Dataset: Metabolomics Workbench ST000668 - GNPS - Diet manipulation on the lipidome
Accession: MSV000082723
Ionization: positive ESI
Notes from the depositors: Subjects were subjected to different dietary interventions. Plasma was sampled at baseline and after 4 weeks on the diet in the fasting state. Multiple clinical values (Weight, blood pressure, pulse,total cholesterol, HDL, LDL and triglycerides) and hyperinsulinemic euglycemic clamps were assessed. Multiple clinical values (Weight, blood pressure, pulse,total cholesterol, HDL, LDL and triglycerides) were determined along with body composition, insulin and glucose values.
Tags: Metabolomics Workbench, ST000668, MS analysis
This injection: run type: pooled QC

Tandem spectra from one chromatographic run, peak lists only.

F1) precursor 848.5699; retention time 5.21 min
184.0724 16
514.4576 25
638.4487 34
665.5079 3
697.5219 100
764.5558 8
782.5641 23
789.4985 8
792.5906 17
810.5945 28
830.5644 5
848.5735 53

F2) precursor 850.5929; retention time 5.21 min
184.0724 27
514.4565 17
638.4481 32
665.5058 12
697.5242 94
764.5452 7
782.5667 20
789.4974 16
792.5882 18
810.5977 28
830.5702 7
832.5819 46
848.5745 100
850.5848 70

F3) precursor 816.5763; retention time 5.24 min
184.0728 24
219.1729 1
299.2217 4
309.2782 2
327.2519 20
355.2815 1
418.1587 3
488.2387 2
488.3522 1
488.3915 10
756.5467 8
758.5668 3
798.5782 4
816.5706 100

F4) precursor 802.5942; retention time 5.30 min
184.0730 19
784.5825 100
802.5925 68

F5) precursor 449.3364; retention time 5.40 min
59.0625 75
149.0237 4
340.3574 100
417.1562 13
417.3557 4

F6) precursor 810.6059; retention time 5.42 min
184.0727 15
766.5674 3
782.5674 3
784.5811 6
792.5863 9
800.5783 100
810.5966 20

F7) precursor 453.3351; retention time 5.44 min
151.0754 5
165.0908 3
167.0692 19
187.0357 13
193.0865 3
207.1003 3
366.3731 9
403.3525 3
413.3421 3
429.3727 8
431.3510 100
453.3315 36

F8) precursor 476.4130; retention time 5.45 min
167.0691 10
187.0362 9
366.3730 3
413.3407 2
429.3710 3
431.3513 100
453.3329 27
476.4109 4

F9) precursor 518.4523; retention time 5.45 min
88.1129 13
167.0685 6
187.0363 3
429.3778 2
431.3513 100
453.3324 23
476.4082 3
489.4052 42
518.4583 20

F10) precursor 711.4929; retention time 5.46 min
59.0623 13
184.0725 67
185.0741 6
431.3499 36
453.3357 9
489.4020 19
518.4536 7
621.3455 60
653.4393 72
670.4690 30
678.5032 100
678.5532 23
678.5905 5
711.4901 85

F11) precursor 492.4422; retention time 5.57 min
59.0633 8
59.0752 8
71.0887 4
85.1003 9
102.1290 100
139.1171 33
203.1276 85
315.2476 27
399.2505 20
427.3723 73
429.3721 63
492.4353 79

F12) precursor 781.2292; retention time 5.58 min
184.0719 49
671.5484 2
689.5560 100
746.1837 3
754.5336 73

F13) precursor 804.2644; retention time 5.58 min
184.0725 64
219.1731 10
220.1761 10
221.1805 4
413.2646 2
414.2665 2
689.5554 45
754.5342 34
780.5500 2
781.1869 53
781.5518 44
786.5861 3
787.5344 3
804.2606 100

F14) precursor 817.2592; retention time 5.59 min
59.0625 8
184.0724 15
219.1731 4
220.1769 2
689.5559 4
754.5356 3
781.1855 5
781.5500 4
804.2599 29
804.5515 100
817.2549 38

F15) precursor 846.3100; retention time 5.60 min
184.0720 20
643.4639 6
767.4595 5
804.2570 4
804.5521 12
808.5809 100
817.2539 11
826.5301 18
826.5928 89

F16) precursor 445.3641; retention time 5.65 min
55.0589 10
57.0699 3
57.0795 5
203.1289 30
205.1218 5
366.3660 100

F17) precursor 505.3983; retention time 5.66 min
59.0625 88
135.1139 9
137.0545 9
139.0715 9
151.0751 10
153.0907 13
165.0882 27
203.1226 18
204.1301 15
261.2725 17
366.3792 30
428.3745 16
445.3593 100
445.3812 36

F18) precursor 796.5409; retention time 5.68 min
184.0731 30
528.4707 3
566.4871 3
652.4664 3
690.4810 5
701.5569 9
704.5197 5
711.5394 9
721.5804 10
727.5723 64
749.5538 19
756.5499 2
774.5610 100
796.5435 28

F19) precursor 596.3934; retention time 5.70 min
131.0850 15
137.0939 6
149.0984 8
165.0891 9
177.0902 34
191.1428 9
317.2819 5
327.0804 5
383.3653 5
429.3717 79
439.1988 18
489.3963 100
495.2653 14
551.3257 42

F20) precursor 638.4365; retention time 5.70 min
88.1122 20
177.0898 17
191.1416 6
271.2057 7
429.3714 52
439.1992 34
489.3939 63
495.2677 39
509.1785 20
551.3261 45
565.2443 17
596.3842 67
621.3091 100
638.4299 57

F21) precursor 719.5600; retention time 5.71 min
184.0727 46
335.1742 1
429.3709 4
439.2025 3
489.3922 6
495.2652 2
509.1840 4
551.3261 4
565.2453 3
596.3834 7
621.3070 15
638.3361 3
638.4321 9
719.5684 100

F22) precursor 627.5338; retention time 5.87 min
139.0733 11
149.1335 6
163.1483 7
193.0851 7
212.2331 13
227.1980 7
263.1830 6
289.2873 14
307.3005 21
412.4124 26
417.3704 7
445.3656 94
594.4822 100
627.5286 57

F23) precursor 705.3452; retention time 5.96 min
184.0733 100
185.0762 31
186.0773 12
687.5681 3
701.5560 4
703.3202 3

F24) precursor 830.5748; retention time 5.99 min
184.0735 25
647.4914 1
756.5540 23
771.4816 1
812.6118 1
827.9094 1
830.5693 100

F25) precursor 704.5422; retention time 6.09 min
124.9994 2
184.0730 100
185.0756 17
686.5645 3
702.3196 3

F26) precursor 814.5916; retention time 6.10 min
184.0718 4
599.5012 4
621.4832 20
745.4747 20
756.5521 10
782.5657 9
804.5497 100

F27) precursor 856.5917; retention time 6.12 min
184.0728 23
299.0598 6
355.0694 25
359.0276 8
371.1004 20
429.0875 11
445.1181 12
782.5674 23
804.5472 7
815.2135 10
840.6194 7
850.2488 79
850.5897 7
856.5818 100

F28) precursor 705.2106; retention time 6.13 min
184.0730 100
185.0756 22
186.0770 8

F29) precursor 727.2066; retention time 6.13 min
59.0624 2
184.0729 28
185.0756 7
186.0763 2
544.4972 2
668.4903 4
704.5748 9
705.5801 100
727.2071 4

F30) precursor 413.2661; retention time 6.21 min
59.0602 3
301.1457 12
413.2675 100
